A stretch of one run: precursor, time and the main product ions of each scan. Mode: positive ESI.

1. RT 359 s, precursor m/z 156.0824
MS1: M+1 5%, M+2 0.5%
| m/z | rel. int. |
|---|---|
| 56.0513 | 9 |
| 68.0498 | 3 |
| 81.0465 | 8 |
| 82.0554 | 18 |
| 83.0629 | 72 |
| 93.0473 | 42 |
| 95.0631 | 9 |
| 110.0761 | 100 |

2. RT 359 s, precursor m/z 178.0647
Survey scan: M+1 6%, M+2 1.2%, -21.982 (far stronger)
| m/z | rel. int. |
|---|---|
| 56.0513 | 8 |
| 81.0465 | 10 |
| 82.0541 | 21 |
| 83.0629 | 39 |
| 93.0473 | 29 |
| 95.0644 | 10 |
| 110.0746 | 100 |

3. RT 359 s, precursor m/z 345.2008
| m/z | rel. int. |
|---|---|
| 44.0505 | 25 |
| 70.0667 | 75 |
| 72.0820 | 25 |
| 75.0568 | 25 |
| 86.1002 | 50 |
| 93.0500 | 25 |
| 100.0515 | 25 |
| 110.0673 | 25 |
| 112.0950 | 25 |
| 113.0687 | 25 |
| 114.0602 | 25 |
| 115.0951 | 25 |
| 116.0757 | 50 |
| 122.9581 | 25 |
| 129.0997 | 25 |
| 130.0996 | 25 |
| 132.0982 | 25 |
| 133.1048 | 25 |
| 158.0963 | 50 |
| 160.0034 | 50 |
| 172.1153 | 50 |
| 175.1282 | 75 |
| 177.0303 | 100 |
| 191.0602 | 50 |
| 197.1138 | 50 |
| 198.0937 | 50 |
| 267.1554 | 50 |
| 345.2058 | 75 |

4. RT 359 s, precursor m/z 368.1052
| m/z | rel. int. |
|---|---|
| 50.9470 | 4 |
| 51.9267 | 4 |
| 58.9217 | 4 |
| 70.0690 | 4 |
| 99.0475 | 4 |
| 113.9716 | 4 |
| 155.0891 | 4 |
| 158.0981 | 4 |
| 168.0138 | 4 |
| 169.0135 | 8 |
| 171.0219 | 4 |
| 176.1433 | 4 |
| 176.9518 | 4 |
| 178.9898 | 4 |
| 179.9990 | 8 |
| 181.9899 | 8 |
| 182.9942 | 8 |
| 184.0489 | 4 |
| 184.9977 | 4 |
| 191.0447 | 17 |
| 198.9868 | 8 |
| 200.0488 | 100 |
| 201.8438 | 4 |
| 204.8680 | 4 |
| 208.0768 | 4 |
| 214.1350 | 4 |
| 220.0029 | 8 |
| 234.0511 | 4 |

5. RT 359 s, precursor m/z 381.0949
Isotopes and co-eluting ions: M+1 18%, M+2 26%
| m/z | rel. int. |
|---|---|
| 58.0490 | 25 |
| 69.8939 | 25 |
| 70.0690 | 50 |
| 107.9733 | 25 |
| 112.9522 | 25 |
| 120.0443 | 25 |
| 156.0497 | 25 |
| 163.0811 | 25 |
| 168.0101 | 50 |
| 168.9879 | 25 |
| 170.0071 | 25 |
| 173.9937 | 25 |
| 180.0103 | 75 |
| 182.0259 | 100 |
| 183.0132 | 25 |
| 186.0161 | 25 |
| 191.0505 | 25 |
| 193.0097 | 25 |
| 196.0144 | 50 |
| 197.0034 | 25 |
| 199.0502 | 25 |
| 200.0488 | 75 |
| 200.9822 | 25 |
| 206.9754 | 25 |
| 210.0397 | 50 |
| 276.0863 | 50 |
| 304.0933 | 50 |
| 363.0507 | 50 |

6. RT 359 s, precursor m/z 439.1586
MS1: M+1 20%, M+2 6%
| m/z | rel. int. |
|---|---|
| 46.0435 | 2 |
| 84.0508 | 2 |
| 131.9996 | 2 |
| 136.0737 | 2 |
| 147.0831 | 2 |
| 153.0134 | 2 |
| 158.9723 | 2 |
| 191.0447 | 2 |
| 202.0255 | 2 |
| 249.1348 | 2 |
| 273.0032 | 1 |
| 273.7933 | 1 |
| 275.0621 | 1 |
| 276.3012 | 1 |
| 277.0890 | 2 |
| 277.3440 | 1 |
| 286.3567 | 1 |
| 287.0920 | 1 |
| 287.9737 | 1 |
| 310.0579 | 2 |
| 320.0581 | 2 |
| 328.8598 | 2 |
| 334.0306 | 2 |
| 341.1470 | 2 |
| 377.0322 | 2 |
| 377.1769 | 2 |
| 404.1928 | 2 |
| 439.1595 | 100 |

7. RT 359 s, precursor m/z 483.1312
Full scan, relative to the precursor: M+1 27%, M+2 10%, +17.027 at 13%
| m/z | rel. int. |
|---|---|
| 71.0879 | 6 |
| 81.0503 | 6 |
| 94.8590 | 6 |
| 98.1099 | 6 |
| 110.1041 | 6 |
| 130.0499 | 6 |
| 144.1644 | 6 |
| 147.0780 | 6 |
| 154.0774 | 6 |
| 168.1267 | 12 |
| 182.0866 | 12 |
| 183.9727 | 6 |
| 191.0388 | 6 |
| 191.1632 | 6 |
| 192.9257 | 12 |
| 200.0170 | 6 |
| 218.1807 | 6 |
| 226.9801 | 6 |
| 271.0284 | 6 |
| 315.1242 | 6 |
| 318.0524 | 6 |
| 337.1148 | 18 |
| 339.2237 | 6 |
| 355.4220 | 6 |
| 361.1920 | 6 |
| 377.1223 | 6 |
| 439.1507 | 24 |
| 483.1305 | 100 |

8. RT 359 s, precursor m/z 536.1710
| m/z | rel. int. |
|---|---|
| 129.1189 | 4 |
| 147.0729 | 12 |
| 149.0377 | 4 |
| 177.0359 | 4 |
| 185.0532 | 4 |
| 191.0485 | 16 |
| 200.0468 | 46 |
| 207.0361 | 4 |
| 213.0301 | 4 |
| 216.0230 | 4 |
| 221.1049 | 8 |
| 223.0757 | 4 |
| 233.0309 | 4 |
| 240.0729 | 4 |
| 281.0614 | 37 |
| 330.0204 | 8 |
| 341.0328 | 16 |
| 359.1117 | 32 |
| 368.0996 | 100 |
| 375.0891 | 8 |
| 381.0872 | 16 |
| 382.1223 | 8 |
| 390.0863 | 16 |
| 415.0637 | 12 |
| 440.1614 | 8 |
| 473.1402 | 8 |
| 483.1397 | 12 |
| 503.1183 | 12 |

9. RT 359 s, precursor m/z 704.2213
| m/z | rel. int. |
|---|---|
| 120.0859 | 8 |
| 191.0485 | 8 |
| 200.0508 | 8 |
| 244.1314 | 8 |
| 265.1836 | 8 |
| 281.0449 | 8 |
| 304.9320 | 8 |
| 359.1090 | 24 |
| 362.0632 | 8 |
| 368.1131 | 24 |
| 381.0845 | 8 |
| 387.8191 | 8 |
| 390.0724 | 16 |
| 390.2057 | 8 |
| 397.0452 | 8 |
| 403.9781 | 8 |
| 429.3691 | 8 |
| 437.3472 | 8 |
| 439.1683 | 8 |
| 503.1247 | 8 |
| 520.2816 | 16 |
| 522.1104 | 8 |
| 527.1771 | 16 |
| 536.1694 | 100 |
| 540.1436 | 8 |
| 543.1527 | 16 |
| 549.1433 | 16 |
| 558.1510 | 24 |

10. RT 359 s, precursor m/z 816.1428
| m/z | rel. int. |
|---|---|
| 72.0796 | 100 |
| 86.1028 | 100 |
| 215.0203 | 25 |
| 251.1552 | 50 |
| 256.2680 | 25 |
| 285.8622 | 25 |
| 306.8394 | 25 |
| 425.1425 | 25 |
| 433.2802 | 25 |
| 439.1507 | 25 |
| 452.2823 | 25 |
| 472.9659 | 25 |
| 476.3002 | 25 |
| 536.1727 | 75 |
| 596.3515 | 25 |
| 615.0386 | 50 |
| 642.3749 | 50 |
| 652.7245 | 50 |
| 670.1965 | 50 |
| 704.2243 | 50 |
| 704.3810 | 50 |
| 711.1857 | 50 |
| 751.9379 | 75 |
| 752.4313 | 50 |
| 800.4637 | 75 |
| 802.9587 | 50 |
| 808.4797 | 50 |
| 808.9953 | 50 |

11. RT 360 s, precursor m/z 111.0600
| m/z | rel. int. |
|---|---|
| 54.0380 | 5 |
| 56.0534 | 5 |
| 81.0477 | 42 |
| 82.0554 | 100 |
| 83.0642 | 9 |
| 111.0618 | 4 |

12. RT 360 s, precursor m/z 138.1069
| m/z | rel. int. |
|---|---|
| 42.0342 | 21 |
| 47.0415 | 21 |
| 47.9967 | 21 |
| 48.9006 | 21 |
| 54.0349 | 21 |
| 56.0398 | 25 |
| 62.0762 | 21 |
| 62.9317 | 25 |
| 65.0383 | 25 |
| 66.0361 | 25 |
| 67.0323 | 50 |
| 68.0521 | 75 |
| 69.0341 | 25 |
| 71.0074 | 21 |
| 73.9022 | 21 |
| 80.1091 | 21 |
| 81.0465 | 50 |
| 82.0529 | 100 |
| 83.0642 | 50 |
| 85.1055 | 21 |
| 85.9125 | 21 |
| 88.9837 | 21 |
| 92.0536 | 21 |
| 93.0391 | 21 |
| 93.9319 | 21 |
| 94.0354 | 25 |
| 95.0590 | 75 |
| 109.0669 | 25 |

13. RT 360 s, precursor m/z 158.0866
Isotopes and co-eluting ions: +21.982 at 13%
| m/z | rel. int. |
|---|---|
| 41.0424 | 6 |
| 42.0460 | 6 |
| 42.9899 | 6 |
| 43.9284 | 6 |
| 44.0514 | 13 |
| 56.0503 | 32 |
| 57.0511 | 13 |
| 67.0415 | 13 |
| 68.0498 | 13 |
| 70.0655 | 19 |
| 72.0820 | 19 |
| 81.0452 | 19 |
| 82.0554 | 26 |
| 83.0629 | 95 |
| 84.0689 | 32 |
| 85.0692 | 32 |
| 86.0037 | 6 |
| 93.0514 | 32 |
| 94.0559 | 13 |
| 95.0644 | 26 |
| 96.0343 | 6 |
| 97.0714 | 6 |
| 110.0761 | 100 |
| 111.0781 | 32 |
| 112.0756 | 80 |
| 113.0642 | 13 |
| 116.0803 | 6 |
| 153.9780 | 6 |

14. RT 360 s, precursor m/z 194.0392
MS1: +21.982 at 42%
| m/z | rel. int. |
|---|---|
| 59.0512 | 100 |
| 67.0553 | 50 |
| 72.0450 | 100 |
| 76.8844 | 50 |
| 82.0452 | 50 |
| 83.0655 | 50 |
| 96.0853 | 50 |
| 97.0312 | 50 |
| 101.0026 | 50 |
| 107.0480 | 50 |
| 110.0717 | 50 |
| 112.0251 | 50 |
| 120.0551 | 50 |
| 127.0670 | 43 |
| 129.9490 | 43 |
| 132.8325 | 43 |
| 133.1777 | 43 |
| 134.9090 | 43 |
| 135.0461 | 50 |
| 138.1257 | 43 |
| 141.9172 | 43 |
| 142.9958 | 43 |
| 144.8233 | 43 |
| 145.0381 | 43 |
| 148.0391 | 43 |
| 148.9999 | 43 |
| 163.9131 | 50 |
| 177.1482 | 50 |

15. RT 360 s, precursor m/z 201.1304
| m/z | rel. int. |
|---|---|
| 43.0434 | 9 |
| 55.0834 | 9 |
| 56.0524 | 9 |
| 58.0661 | 100 |
| 70.0702 | 9 |
| 72.0820 | 9 |
| 76.8709 | 7 |
| 77.0410 | 7 |
| 77.9342 | 7 |
| 79.8992 | 7 |
| 84.0805 | 17 |
| 98.0319 | 9 |
| 98.9804 | 17 |
| 99.9770 | 26 |
| 111.8779 | 7 |
| 119.0762 | 9 |
| 121.0055 | 7 |
| 123.1062 | 7 |
| 124.9405 | 7 |
| 125.1008 | 7 |
| 130.8573 | 7 |
| 135.9180 | 7 |
| 142.0361 | 7 |
| 143.0159 | 7 |
| 144.0076 | 7 |
| 153.0325 | 9 |
| 163.0344 | 9 |
| 164.2029 | 9 |

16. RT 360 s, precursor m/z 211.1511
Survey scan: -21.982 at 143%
| m/z | rel. int. |
|---|---|
| 59.0502 | 37 |
| 64.9273 | 19 |
| 70.0679 | 19 |
| 72.0844 | 19 |
| 82.0682 | 37 |
| 84.0830 | 56 |
| 95.0658 | 37 |
| 96.0825 | 37 |
| 98.0834 | 19 |
| 109.0493 | 19 |
| 110.1026 | 19 |
| 124.1265 | 19 |
| 125.0599 | 19 |
| 126.0836 | 19 |
| 132.9718 | 19 |
| 135.0935 | 19 |
| 137.1150 | 37 |
| 139.1218 | 19 |
| 150.1326 | 16 |
| 150.8705 | 16 |
| 151.1261 | 16 |
| 152.1333 | 100 |
| 154.0931 | 37 |
| 167.1623 | 19 |
| 183.0874 | 19 |
| 193.1385 | 19 |
| 194.0850 | 37 |
| 201.0639 | 19 |

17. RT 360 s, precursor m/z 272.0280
| m/z | rel. int. |
|---|---|
| 60.0849 | 67 |
| 62.0884 | 33 |
| 70.0620 | 33 |
| 71.0512 | 67 |
| 83.0604 | 67 |
| 88.8764 | 67 |
| 98.0625 | 33 |
| 109.1051 | 67 |
| 118.1257 | 67 |
| 138.9875 | 33 |
| 140.9995 | 33 |
| 154.9824 | 33 |
| 165.9996 | 67 |
| 167.0006 | 33 |
| 168.0101 | 100 |
| 168.9916 | 67 |
| 169.1341 | 29 |
| 169.8825 | 29 |
| 172.1024 | 29 |
| 178.9954 | 100 |
| 181.9994 | 67 |
| 196.0163 | 33 |
| 197.0665 | 33 |
| 198.9987 | 33 |
| 220.0842 | 33 |
| 246.9347 | 33 |
| 255.1129 | 33 |
| 260.1046 | 33 |

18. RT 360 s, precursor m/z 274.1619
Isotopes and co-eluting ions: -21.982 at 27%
| m/z | rel. int. |
|---|---|
| 60.0446 | 12 |
| 70.0679 | 100 |
| 72.0450 | 12 |
| 100.0403 | 12 |
| 112.0875 | 24 |
| 114.0947 | 6 |
| 115.0921 | 18 |
| 116.0742 | 39 |
| 120.0813 | 6 |
| 121.0318 | 12 |
| 123.0626 | 6 |
| 125.0285 | 12 |
| 127.0892 | 6 |
| 128.9624 | 6 |
| 130.1028 | 12 |
| 137.0229 | 6 |
| 139.0207 | 6 |
| 140.0899 | 6 |
| 158.0999 | 18 |
| 169.1414 | 12 |
| 173.0421 | 12 |
| 175.1301 | 29 |
| 180.9865 | 24 |
| 197.0527 | 12 |
| 202.0155 | 12 |
| 215.1151 | 12 |
| 229.1427 | 12 |
| 257.1664 | 12 |

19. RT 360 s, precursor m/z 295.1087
| m/z | rel. int. |
|---|---|
| 56.0524 | 50 |
| 70.0679 | 25 |
| 72.0331 | 25 |
| 88.0225 | 25 |
| 98.0570 | 25 |
| 114.0406 | 50 |
| 116.0727 | 50 |
| 119.0839 | 25 |
| 121.0024 | 25 |
| 130.0612 | 25 |
| 132.0610 | 25 |
| 133.0350 | 25 |
| 134.0289 | 100 |
| 158.0999 | 50 |
| 160.0479 | 50 |
| 170.1189 | 21 |
| 171.0072 | 21 |
| 172.0434 | 21 |
| 174.1402 | 21 |
| 174.8252 | 21 |
| 175.1189 | 25 |
| 179.7954 | 21 |
| 180.9827 | 21 |
| 181.1491 | 21 |
| 182.8707 | 21 |
| 187.0391 | 21 |
| 214.8472 | 25 |
| 255.2408 | 25 |

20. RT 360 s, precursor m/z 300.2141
| m/z | rel. int. |
|---|---|
| 69.0738 | 33 |
| 70.0667 | 100 |
| 88.0872 | 67 |
| 89.0553 | 33 |
| 94.0654 | 33 |
| 98.0611 | 33 |
| 113.9896 | 33 |
| 115.0861 | 33 |
| 116.0757 | 100 |
| 123.0548 | 33 |
| 133.0577 | 33 |
| 140.1215 | 33 |
| 151.1157 | 33 |
| 153.9884 | 33 |
| 154.9894 | 33 |
| 169.1104 | 33 |
| 176.0370 | 33 |
| 177.1089 | 33 |
| 187.0083 | 33 |
| 192.1223 | 33 |
| 195.0829 | 33 |
| 198.9868 | 33 |
| 203.1617 | 67 |
| 213.1429 | 33 |
| 229.7494 | 33 |
| 255.1668 | 67 |
| 271.7785 | 33 |
| 283.1717 | 33 |

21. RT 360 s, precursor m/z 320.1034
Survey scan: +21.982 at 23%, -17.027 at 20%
| m/z | rel. int. |
|---|---|
| 68.0510 | 33 |
| 70.0667 | 33 |
| 76.0242 | 67 |
| 79.9281 | 33 |
| 84.0470 | 100 |
| 88.0238 | 67 |
| 96.0481 | 33 |
| 114.0617 | 67 |
| 116.0212 | 33 |
| 130.0547 | 100 |
| 145.8296 | 33 |
| 146.0351 | 33 |
| 147.0797 | 33 |
| 155.0891 | 33 |
| 156.0708 | 67 |
| 157.0714 | 33 |
| 162.0221 | 33 |
| 170.0639 | 33 |
| 173.0902 | 33 |
| 178.0359 | 67 |
| 185.0322 | 33 |
| 187.0410 | 33 |
| 188.8038 | 29 |
| 190.1095 | 29 |
| 202.0375 | 33 |
| 232.1329 | 33 |
| 275.1414 | 33 |
| 285.1190 | 33 |

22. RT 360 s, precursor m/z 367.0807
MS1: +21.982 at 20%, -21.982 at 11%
| m/z | rel. int. |
|---|---|
| 70.0667 | 10 |
| 134.0484 | 10 |
| 145.1025 | 10 |
| 150.0103 | 5 |
| 151.9790 | 5 |
| 154.9771 | 38 |
| 155.0838 | 10 |
| 165.9942 | 10 |
| 168.0138 | 88 |
| 176.1507 | 16 |
| 178.9954 | 21 |
| 181.9918 | 100 |
| 182.9885 | 21 |
| 185.0398 | 10 |
| 196.0203 | 21 |
| 197.9830 | 10 |
| 200.0051 | 10 |
| 213.1285 | 16 |
| 235.0584 | 10 |
| 244.1665 | 10 |
| 248.0535 | 10 |
| 250.0717 | 16 |
| 262.0711 | 26 |
| 270.1476 | 10 |
| 277.0820 | 21 |
| 321.0671 | 16 |
| 323.0848 | 26 |
| 367.0784 | 16 |

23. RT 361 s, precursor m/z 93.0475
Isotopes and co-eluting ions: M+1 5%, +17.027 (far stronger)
| m/z | rel. int. |
|---|---|
| 40.0233 | 29 |
| 42.0341 | 29 |
| 46.0711 | 29 |
| 49.0107 | 29 |
| 49.9161 | 29 |
| 51.0263 | 29 |
| 52.0199 | 33 |
| 54.0111 | 33 |
| 55.9493 | 29 |
| 57.0235 | 29 |
| 61.0232 | 29 |
| 61.8914 | 29 |
| 63.0555 | 29 |
| 66.0360 | 100 |
| 68.8905 | 29 |
| 69.8868 | 29 |
| 70.9410 | 29 |
| 71.9484 | 29 |
| 74.0182 | 29 |
| 74.9509 | 29 |
| 75.0568 | 29 |
| 84.8683 | 29 |
| 89.0247 | 29 |
| 89.9460 | 29 |
| 91.0597 | 29 |
| 93.0472 | 33 |

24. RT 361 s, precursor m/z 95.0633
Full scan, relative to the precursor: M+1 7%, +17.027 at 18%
| m/z | rel. int. |
|---|---|
| 41.0406 | 33 |
| 42.0351 | 29 |
| 43.0018 | 29 |
| 49.0058 | 29 |
| 49.9121 | 29 |
| 54.0359 | 33 |
| 55.0552 | 29 |
| 55.9945 | 29 |
| 59.0847 | 29 |
| 65.9504 | 29 |
| 67.0414 | 33 |
| 68.0579 | 67 |
| 69.9761 | 29 |
| 72.0963 | 29 |
| 77.9105 | 29 |
| 79.0710 | 29 |
| 79.9532 | 29 |
| 82.0464 | 29 |
| 82.9745 | 29 |
| 84.8851 | 29 |
| 87.9131 | 29 |
| 89.9794 | 29 |
| 91.0235 | 29 |
| 91.9807 | 29 |
| 95.0630 | 100 |

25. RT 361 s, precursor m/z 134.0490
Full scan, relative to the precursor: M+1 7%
| m/z | rel. int. |
|---|---|
| 41.0388 | 43 |
| 42.0014 | 43 |
| 43.0544 | 50 |
| 44.0290 | 43 |
| 45.0513 | 43 |
| 57.0320 | 50 |
| 58.0350 | 43 |
| 59.9281 | 43 |
| 60.0794 | 50 |
| 63.0064 | 43 |
| 64.0222 | 43 |
| 64.9273 | 100 |
| 65.0394 | 43 |
| 69.9655 | 43 |
| 70.0678 | 43 |
| 70.9600 | 43 |
| 73.0336 | 43 |
| 74.0291 | 50 |
| 75.0300 | 50 |
| 78.9860 | 43 |
| 83.0603 | 43 |
| 84.8864 | 43 |
| 86.9014 | 43 |
| 88.0304 | 43 |
| 90.8801 | 43 |
| 91.9093 | 43 |
| 93.0418 | 50 |
| 95.0630 | 50 |

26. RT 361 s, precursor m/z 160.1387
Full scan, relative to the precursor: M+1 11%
| m/z | rel. int. |
|---|---|
| 43.0193 | 8 |
| 44.0514 | 3 |
| 45.0598 | 3 |
| 55.0562 | 100 |
| 58.0661 | 9 |
| 59.0501 | 26 |
| 60.0816 | 52 |
| 83.0501 | 38 |
| 100.0753 | 5 |
| 101.0619 | 30 |
| 160.1384 | 6 |

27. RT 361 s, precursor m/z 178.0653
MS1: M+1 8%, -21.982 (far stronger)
| m/z | rel. int. |
|---|---|
| 40.0162 | 11 |
| 41.9922 | 11 |
| 43.0313 | 11 |
| 48.9291 | 11 |
| 55.0552 | 100 |
| 56.0282 | 13 |
| 58.0682 | 13 |
| 59.0566 | 26 |
| 60.0860 | 13 |
| 72.0426 | 13 |
| 74.0230 | 13 |
| 83.0501 | 26 |
| 86.0506 | 13 |
| 86.9878 | 13 |
| 88.0251 | 13 |
| 89.0075 | 52 |
| 96.0494 | 13 |
| 101.0633 | 52 |
| 114.0376 | 13 |
| 117.9638 | 11 |
| 118.9258 | 11 |
| 119.0378 | 11 |
| 128.0987 | 13 |
| 132.0658 | 13 |
| 133.0430 | 13 |
| 160.1331 | 26 |
| 161.0913 | 13 |
| 178.0676 | 26 |

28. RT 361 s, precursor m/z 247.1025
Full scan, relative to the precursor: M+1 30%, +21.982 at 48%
| m/z | rel. int. |
|---|---|
| 44.0486 | 61 |
| 47.0473 | 31 |
| 56.0050 | 15 |
| 60.0816 | 15 |
| 70.0713 | 15 |
| 71.0689 | 31 |
| 72.0843 | 46 |
| 74.0254 | 31 |
| 76.0401 | 15 |
| 84.0456 | 61 |
| 85.0808 | 15 |
| 86.0610 | 100 |
| 87.0560 | 15 |
| 88.0396 | 31 |
| 105.0349 | 15 |
| 106.0889 | 31 |
| 115.0589 | 15 |
| 116.0317 | 15 |
| 125.9920 | 15 |
| 134.0467 | 31 |
| 136.0670 | 46 |
| 137.8994 | 15 |
| 146.0876 | 15 |
| 156.1075 | 15 |
| 159.0430 | 15 |
| 173.0457 | 15 |
| 184.1022 | 15 |
| 188.0744 | 15 |

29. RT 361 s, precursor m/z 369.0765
| m/z | rel. int. |
|---|---|
| 69.0621 | 20 |
| 83.0616 | 20 |
| 84.0830 | 20 |
| 116.0862 | 20 |
| 130.0322 | 20 |
| 136.0637 | 20 |
| 137.9439 | 20 |
| 140.9794 | 40 |
| 151.0258 | 20 |
| 156.9761 | 40 |
| 159.2079 | 20 |
| 167.9899 | 20 |
| 168.9915 | 20 |
| 170.0069 | 100 |
| 170.1682 | 20 |
| 170.9979 | 40 |
| 180.9882 | 40 |
| 183.9897 | 100 |
| 184.9823 | 40 |
| 187.0351 | 40 |
| 192.0501 | 20 |
| 198.0125 | 40 |
| 200.0447 | 60 |
| 201.0537 | 100 |
| 214.0588 | 20 |
| 223.7414 | 20 |
| 279.0785 | 40 |
| 325.1010 | 40 |

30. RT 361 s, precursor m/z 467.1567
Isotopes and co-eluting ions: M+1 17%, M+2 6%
| m/z | rel. int. |
|---|---|
| 201.0497 | 1 |
| 203.0614 | 2 |
| 259.0854 | 1 |
| 287.0894 | 3 |
| 317.0879 | 1 |
| 335.1100 | 3 |
| 348.0706 | 1 |
| 449.1462 | 1 |
| 467.1550 | 100 |

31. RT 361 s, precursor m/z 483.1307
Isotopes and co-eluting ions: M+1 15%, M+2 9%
| m/z | rel. int. |
|---|---|
| 132.8259 | 5 |
| 155.0872 | 2 |
| 182.0827 | 5 |
| 191.0464 | 2 |
| 203.0574 | 2 |
| 207.8597 | 2 |
| 247.9691 | 2 |
| 284.1940 | 2 |
| 287.0846 | 5 |
| 302.1258 | 2 |
| 330.0891 | 2 |
| 332.2604 | 2 |
| 332.3937 | 2 |
| 333.2526 | 2 |
| 335.1075 | 2 |
| 335.9776 | 2 |
| 337.0010 | 2 |
| 337.1146 | 5 |
| 346.1436 | 2 |
| 349.6508 | 2 |
| 356.3257 | 2 |
| 357.3080 | 2 |
| 371.4016 | 2 |
| 399.7406 | 2 |
| 449.1403 | 2 |
| 465.2191 | 2 |
| 467.1581 | 62 |
| 483.1239 | 100 |

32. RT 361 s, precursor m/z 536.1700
| m/z | rel. int. |
|---|---|
| 42.9751 | 7 |
| 70.0949 | 7 |
| 73.0517 | 7 |
| 92.9645 | 7 |
| 118.0722 | 7 |
| 120.0704 | 14 |
| 127.8952 | 14 |
| 129.1076 | 7 |
| 141.1280 | 7 |
| 147.0694 | 55 |
| 149.0496 | 7 |
| 191.0464 | 69 |
| 200.0507 | 92 |
| 207.0278 | 7 |
| 221.0838 | 14 |
| 223.0840 | 7 |
| 281.0659 | 47 |
| 299.0703 | 14 |
| 326.9865 | 27 |
| 341.0352 | 14 |
| 359.1007 | 27 |
| 368.1128 | 100 |
| 381.0842 | 20 |
| 390.0860 | 34 |
| 415.0491 | 40 |
| 483.1393 | 27 |
| 503.1400 | 14 |
| 536.1722 | 27 |

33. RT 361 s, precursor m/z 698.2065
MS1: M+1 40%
| m/z | rel. int. |
|---|---|
| 104.1108 | 12 |
| 120.1520 | 12 |
| 130.1701 | 12 |
| 147.0659 | 12 |
| 191.0387 | 12 |
| 200.0487 | 24 |
| 232.7777 | 12 |
| 250.8033 | 12 |
| 266.8406 | 12 |
| 281.0706 | 12 |
| 341.0196 | 12 |
| 359.1140 | 12 |
| 362.0683 | 12 |
| 365.1689 | 12 |
| 368.1047 | 24 |
| 369.1274 | 24 |
| 384.0722 | 12 |
| 390.0832 | 12 |
| 396.2444 | 12 |
| 415.0605 | 12 |
| 498.3943 | 12 |
| 504.2913 | 24 |
| 521.1502 | 24 |
| 525.1071 | 24 |
| 530.1527 | 93 |
| 543.1359 | 48 |
| 552.1274 | 100 |
| 698.2136 | 67 |

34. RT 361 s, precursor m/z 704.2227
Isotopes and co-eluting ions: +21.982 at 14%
| m/z | rel. int. |
|---|---|
| 72.0819 | 9 |
| 147.0676 | 9 |
| 186.2307 | 9 |
| 191.0464 | 9 |
| 200.0487 | 18 |
| 201.1275 | 9 |
| 209.8705 | 9 |
| 258.0549 | 9 |
| 259.1194 | 9 |
| 300.8008 | 9 |
| 346.0834 | 9 |
| 359.0981 | 18 |
| 368.1101 | 27 |
| 373.3488 | 9 |
| 381.0815 | 9 |
| 445.6623 | 9 |
| 452.3179 | 9 |
| 471.0328 | 9 |
| 504.2944 | 9 |
| 521.1374 | 9 |
| 527.1702 | 18 |
| 530.1592 | 9 |
| 534.4944 | 9 |
| 536.1690 | 100 |
| 543.1654 | 9 |
| 545.0897 | 9 |
| 548.4778 | 9 |
| 558.1505 | 27 |

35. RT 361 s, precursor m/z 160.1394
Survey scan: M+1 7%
| m/z | rel. int. |
|---|---|
| 43.0203 | 6 |
| 44.0505 | 5 |
| 55.0572 | 100 |
| 58.0661 | 7 |
| 59.0523 | 22 |
| 60.0827 | 48 |
| 83.0513 | 33 |
| 101.0633 | 26 |

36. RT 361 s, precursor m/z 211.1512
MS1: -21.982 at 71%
| m/z | rel. int. |
|---|---|
| 44.0505 | 4 |
| 55.0552 | 100 |
| 58.0661 | 16 |
| 59.0512 | 35 |
| 60.0838 | 62 |
| 70.0713 | 4 |
| 73.0673 | 4 |
| 81.0679 | 4 |
| 82.0668 | 4 |
| 83.0501 | 53 |
| 84.0843 | 16 |
| 96.0838 | 12 |
| 98.0931 | 4 |
| 101.0647 | 22 |
| 108.0462 | 4 |
| 110.0981 | 20 |
| 122.1071 | 4 |
| 124.1155 | 8 |
| 125.1038 | 4 |
| 125.8958 | 4 |
| 129.0645 | 4 |
| 129.8976 | 4 |
| 131.9043 | 4 |
| 152.1349 | 28 |
| 154.0982 | 8 |
| 160.1384 | 8 |
| 165.1080 | 4 |
| 167.1586 | 4 |

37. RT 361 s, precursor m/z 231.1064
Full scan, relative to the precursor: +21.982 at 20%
| m/z | rel. int. |
|---|---|
| 58.0672 | 44 |
| 59.0739 | 29 |
| 67.0173 | 15 |
| 70.0666 | 100 |
| 84.0791 | 29 |
| 84.9136 | 15 |
| 85.0354 | 15 |
| 88.0462 | 15 |
| 100.0739 | 15 |
| 101.0661 | 15 |
| 116.0756 | 44 |
| 125.0771 | 59 |
| 140.0748 | 15 |
| 142.1231 | 13 |
| 143.9535 | 13 |
| 148.8866 | 13 |
| 150.0688 | 13 |
| 150.9602 | 13 |
| 152.0344 | 13 |
| 152.1401 | 13 |
| 154.0476 | 13 |
| 168.0300 | 15 |
| 171.0475 | 15 |
| 195.0866 | 15 |
| 196.0713 | 44 |
| 213.0976 | 15 |
| 214.1513 | 15 |
| 223.9959 | 15 |

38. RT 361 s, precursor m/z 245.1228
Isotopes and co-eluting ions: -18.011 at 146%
| m/z | rel. int. |
|---|---|
| 41.0397 | 5 |
| 41.9567 | 4 |
| 42.9171 | 5 |
| 56.0439 | 5 |
| 56.9672 | 10 |
| 70.0678 | 45 |
| 74.0073 | 5 |
| 80.0525 | 10 |
| 84.0456 | 50 |
| 86.0610 | 100 |
| 88.0198 | 5 |
| 95.0000 | 5 |
| 96.0163 | 10 |
| 97.9943 | 15 |
| 98.9747 | 5 |
| 102.0547 | 10 |
| 102.9796 | 5 |
| 113.9835 | 10 |
| 116.0726 | 54 |
| 124.0075 | 55 |
| 132.0722 | 25 |
| 139.0852 | 5 |
| 142.0427 | 10 |
| 147.0404 | 4 |
| 148.1313 | 4 |
| 152.0413 | 10 |
| 181.0960 | 15 |
| 185.0339 | 5 |

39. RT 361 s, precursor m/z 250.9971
| m/z | rel. int. |
|---|---|
| 43.0184 | 11 |
| 45.0523 | 5 |
| 45.9072 | 6 |
| 46.0663 | 5 |
| 56.9630 | 11 |
| 58.9497 | 5 |
| 59.0566 | 6 |
| 72.0831 | 6 |
| 80.0475 | 6 |
| 85.0574 | 6 |
| 122.9658 | 6 |
| 124.0059 | 6 |
| 151.0172 | 5 |
| 152.9768 | 5 |
| 154.0215 | 5 |
| 155.1415 | 5 |
| 156.0671 | 5 |
| 159.0572 | 5 |
| 167.1531 | 5 |
| 167.8716 | 5 |
| 168.1412 | 5 |
| 169.0499 | 6 |
| 171.9714 | 5 |
| 188.1245 | 6 |
| 196.9736 | 28 |
| 216.1199 | 11 |
| 223.9832 | 100 |
| 234.0616 | 6 |

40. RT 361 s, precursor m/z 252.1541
| m/z | rel. int. |
|---|---|
| 57.0744 | 4 |
| 58.0682 | 7 |
| 59.0523 | 4 |
| 60.0827 | 7 |
| 73.0300 | 11 |
| 75.0409 | 4 |
| 83.0488 | 4 |
| 86.1014 | 7 |
| 87.0429 | 4 |
| 101.0605 | 14 |
| 102.0575 | 4 |
| 104.1079 | 100 |
| 106.9985 | 4 |
| 115.0423 | 4 |
| 132.1061 | 14 |
| 132.9620 | 4 |
| 135.0623 | 4 |
| 141.0578 | 4 |
| 142.0511 | 4 |
| 152.0638 | 4 |
| 155.1275 | 4 |
| 165.9778 | 4 |
| 173.0734 | 4 |
| 188.0686 | 4 |
| 195.0061 | 11 |
| 196.0575 | 4 |
| 208.1212 | 4 |
| 234.1089 | 4 |

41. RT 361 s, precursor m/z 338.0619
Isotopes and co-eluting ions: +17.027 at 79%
| m/z | rel. int. |
|---|---|
| 84.0469 | 20 |
| 85.0432 | 40 |
| 95.0890 | 20 |
| 101.0633 | 20 |
| 104.1079 | 40 |
| 113.0402 | 20 |
| 130.0530 | 20 |
| 131.0518 | 100 |
| 132.0997 | 20 |
| 155.0680 | 20 |
| 158.0856 | 20 |
| 172.0802 | 40 |
| 181.0695 | 20 |
| 183.0815 | 20 |
| 184.0850 | 40 |
| 186.9774 | 20 |
| 191.0523 | 40 |
| 192.0462 | 60 |
| 199.0779 | 20 |
| 209.0427 | 20 |
| 216.1385 | 17 |
| 220.0007 | 20 |
| 252.1538 | 20 |
| 258.1317 | 20 |
| 263.0251 | 20 |
| 274.2630 | 20 |
| 299.2964 | 20 |
| 321.2608 | 20 |

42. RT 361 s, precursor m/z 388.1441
| m/z | rel. int. |
|---|---|
| 71.0903 | 20 |
| 83.0513 | 10 |
| 84.0855 | 20 |
| 86.0975 | 20 |
| 90.0194 | 10 |
| 98.0722 | 20 |
| 101.0633 | 30 |
| 111.0484 | 30 |
| 113.1359 | 10 |
| 129.0565 | 100 |
| 130.0546 | 10 |
| 133.0933 | 20 |
| 136.0293 | 20 |
| 137.0705 | 20 |
| 142.0343 | 20 |
| 145.0668 | 20 |
| 155.0890 | 10 |
| 171.1413 | 10 |
| 188.0320 | 10 |
| 199.0659 | 10 |
| 199.1949 | 10 |
| 210.0945 | 30 |
| 245.0741 | 30 |
| 247.9758 | 20 |
| 273.0680 | 20 |
| 291.0750 | 30 |
| 370.1271 | 20 |
| 388.1454 | 20 |

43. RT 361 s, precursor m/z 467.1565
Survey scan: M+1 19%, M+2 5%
| m/z | rel. int. |
|---|---|
| 42.9668 | 1 |
| 71.0914 | 1 |
| 104.1122 | 1 |
| 111.0454 | 1 |
| 118.0859 | 1 |
| 129.9745 | 1 |
| 133.0852 | 1 |
| 140.8810 | 1 |
| 180.9636 | 1 |
| 203.0594 | 1 |
| 207.0238 | 1 |
| 210.0986 | 1 |
| 221.0253 | 1 |
| 238.9982 | 1 |
| 245.0675 | 1 |
| 251.7188 | 1 |
| 261.1072 | 1 |
| 277.0583 | 1 |
| 278.1120 | 1 |
| 280.1077 | 3 |
| 287.0870 | 4 |
| 298.1305 | 1 |
| 304.0342 | 1 |
| 317.1054 | 1 |
| 326.0722 | 1 |
| 335.1023 | 6 |
| 449.1492 | 2 |
| 467.1581 | 100 |

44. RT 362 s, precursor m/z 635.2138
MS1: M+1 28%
| m/z | rel. int. |
|---|---|
| 71.9031 | 7 |
| 104.1022 | 7 |
| 191.0445 | 100 |
| 206.0483 | 7 |
| 232.2719 | 7 |
| 280.1007 | 13 |
| 287.0941 | 7 |
| 298.0771 | 7 |
| 299.0776 | 7 |
| 330.1631 | 7 |
| 357.0318 | 7 |
| 359.2046 | 7 |
| 368.4149 | 7 |
| 376.9855 | 7 |
| 383.1611 | 7 |
| 448.1698 | 7 |
| 466.2108 | 7 |
| 467.1550 | 73 |
| 480.0460 | 7 |
| 484.2211 | 7 |
| 489.1072 | 13 |
| 502.2073 | 7 |
| 506.9205 | 7 |
| 515.0850 | 7 |
| 516.0455 | 7 |
| 529.6577 | 7 |
| 541.8364 | 7 |
| 635.2136 | 13 |

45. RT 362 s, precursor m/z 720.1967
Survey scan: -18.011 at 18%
| m/z | rel. int. |
|---|---|
| 104.1079 | 50 |
| 157.8895 | 50 |
| 191.0562 | 50 |
| 200.0467 | 50 |
| 218.9929 | 50 |
| 237.0771 | 50 |
| 258.1272 | 100 |
| 280.1148 | 50 |
| 282.2853 | 50 |
| 300.1626 | 50 |
| 356.6628 | 50 |
| 406.0594 | 50 |
| 414.9031 | 50 |
| 448.1639 | 50 |
| 467.1398 | 50 |
| 480.0737 | 50 |
| 502.0153 | 50 |
| 519.8933 | 100 |
| 521.0154 | 50 |
| 527.1638 | 100 |
| 536.1625 | 100 |
| 536.2992 | 50 |
| 552.0217 | 50 |
| 552.1472 | 50 |
| 570.1069 | 50 |
| 573.2858 | 50 |
| 574.1003 | 50 |
| 617.8644 | 50 |

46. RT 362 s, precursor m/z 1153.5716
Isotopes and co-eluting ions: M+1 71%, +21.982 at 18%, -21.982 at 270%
| m/z | rel. int. |
|---|---|
| 74.0593 | 9 |
| 93.0160 | 9 |
| 205.1555 | 9 |
| 240.8354 | 9 |
| 280.0983 | 9 |
| 308.2908 | 9 |
| 313.3104 | 9 |
| 321.1399 | 9 |
| 330.8019 | 9 |
| 350.9397 | 9 |
| 355.3740 | 9 |
| 366.1202 | 9 |
| 405.1791 | 9 |
| 424.8350 | 9 |
| 490.4446 | 9 |
| 510.2070 | 9 |
| 536.1527 | 9 |
| 552.1736 | 9 |
| 558.0941 | 9 |
| 574.0599 | 9 |
| 587.7884 | 9 |
| 591.4363 | 9 |
| 605.6568 | 9 |
| 619.1821 | 9 |
| 640.4453 | 9 |
| 657.0433 | 9 |
| 723.6636 | 17 |
| 1153.5712 | 100 |

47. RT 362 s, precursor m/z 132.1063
| m/z | rel. int. |
|---|---|
| 41.0405 | 84 |
| 42.0341 | 4 |
| 43.0322 | 9 |
| 44.0514 | 65 |
| 45.0334 | 4 |
| 47.9597 | 4 |
| 49.9597 | 4 |
| 52.0544 | 4 |
| 55.0551 | 18 |
| 56.0534 | 4 |
| 58.0682 | 13 |
| 62.9316 | 13 |
| 67.0552 | 13 |
| 68.0544 | 100 |
| 68.9302 | 4 |
| 69.0726 | 45 |
| 71.0547 | 4 |
| 72.0497 | 4 |
| 73.0685 | 13 |
| 77.0446 | 9 |
| 79.0572 | 36 |
| 84.0417 | 9 |
| 85.0484 | 4 |
| 86.0649 | 70 |
| 90.0740 | 4 |
| 95.1151 | 4 |
| 96.0824 | 9 |
| 129.8736 | 4 |

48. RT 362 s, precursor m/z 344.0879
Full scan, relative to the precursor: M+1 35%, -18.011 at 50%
| m/z | rel. int. |
|---|---|
| 45.0353 | 17 |
| 57.9034 | 8 |
| 58.0629 | 8 |
| 68.0544 | 17 |
| 69.0691 | 8 |
| 70.0654 | 100 |
| 71.0713 | 8 |
| 86.0988 | 17 |
| 86.9131 | 17 |
| 89.0658 | 8 |
| 98.9859 | 17 |
| 104.1079 | 8 |
| 151.0189 | 8 |
| 154.0773 | 8 |
| 165.0737 | 8 |
| 169.1394 | 42 |
| 174.9923 | 8 |
| 184.9517 | 8 |
| 197.1413 | 8 |
| 200.8983 | 8 |
| 211.9789 | 8 |
| 228.9830 | 8 |
| 245.0191 | 8 |
| 255.0004 | 8 |
| 266.9944 | 42 |
| 285.0096 | 25 |
| 327.0983 | 17 |
| 344.0914 | 25 |

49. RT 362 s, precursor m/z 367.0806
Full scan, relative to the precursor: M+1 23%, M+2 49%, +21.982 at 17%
| m/z | rel. int. |
|---|---|
| 70.0713 | 18 |
| 83.0667 | 9 |
| 127.0954 | 9 |
| 152.9611 | 9 |
| 153.9953 | 9 |
| 154.9770 | 73 |
| 155.0907 | 18 |
| 164.0767 | 9 |
| 165.9922 | 27 |
| 166.9859 | 9 |
| 168.0136 | 48 |
| 171.9714 | 9 |
| 173.0919 | 18 |
| 176.1468 | 27 |
| 178.9915 | 36 |
| 179.9762 | 9 |
| 181.9935 | 100 |
| 182.9845 | 18 |
| 196.0221 | 27 |
| 198.0006 | 18 |
| 213.1263 | 36 |
| 244.1663 | 27 |
| 250.0715 | 36 |
| 252.1471 | 18 |
| 262.0663 | 36 |
| 277.0770 | 18 |
| 321.0668 | 18 |
| 323.0972 | 27 |

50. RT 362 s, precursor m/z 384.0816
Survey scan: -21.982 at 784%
| m/z | rel. int. |
|---|---|
| 60.0435 | 3 |
| 82.0553 | 3 |
| 86.0975 | 15 |
| 104.1122 | 5 |
| 126.0582 | 5 |
| 138.0595 | 6 |
| 144.0665 | 3 |
| 146.9875 | 3 |
| 181.9935 | 3 |
| 213.1283 | 3 |
| 240.1140 | 3 |
| 258.1159 | 5 |
| 265.1032 | 6 |
| 280.9810 | 3 |
| 324.0199 | 3 |
| 325.0072 | 100 |

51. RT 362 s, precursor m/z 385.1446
| m/z | rel. int. |
|---|---|
| 86.0975 | 8 |
| 88.0224 | 23 |
| 97.0284 | 5 |
| 104.1079 | 8 |
| 115.0905 | 8 |
| 134.0304 | 100 |
| 136.0654 | 99 |
| 207.0359 | 5 |
| 231.1616 | 8 |
| 240.1097 | 5 |
| 259.1284 | 5 |
| 265.1101 | 5 |
| 266.1110 | 54 |
| 288.1786 | 5 |
| 325.0047 | 18 |
| 326.0037 | 22 |
| 367.1320 | 8 |

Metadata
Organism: Homo sapiens
Acquired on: ABI Sciex 6600 TripleTOF
Preparation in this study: Cells extracted with acetonitrile:methanol:water 2:2:1 with labeled internal standards, homogenized, sonicated, dried, reconstituted in 50% acetonitrile; HILIC (BEH Amide) UPLC with TripleTOF 6600 IDA, positive mode.
Sample: genotype: wild type; strain: MCF-7; material: breast cancer cells; chromatography: Reversed phase; ACQUITY UPLC BEH Amide (100 x 2.1mm,1.7um); treatment: Wild-type
Dataset: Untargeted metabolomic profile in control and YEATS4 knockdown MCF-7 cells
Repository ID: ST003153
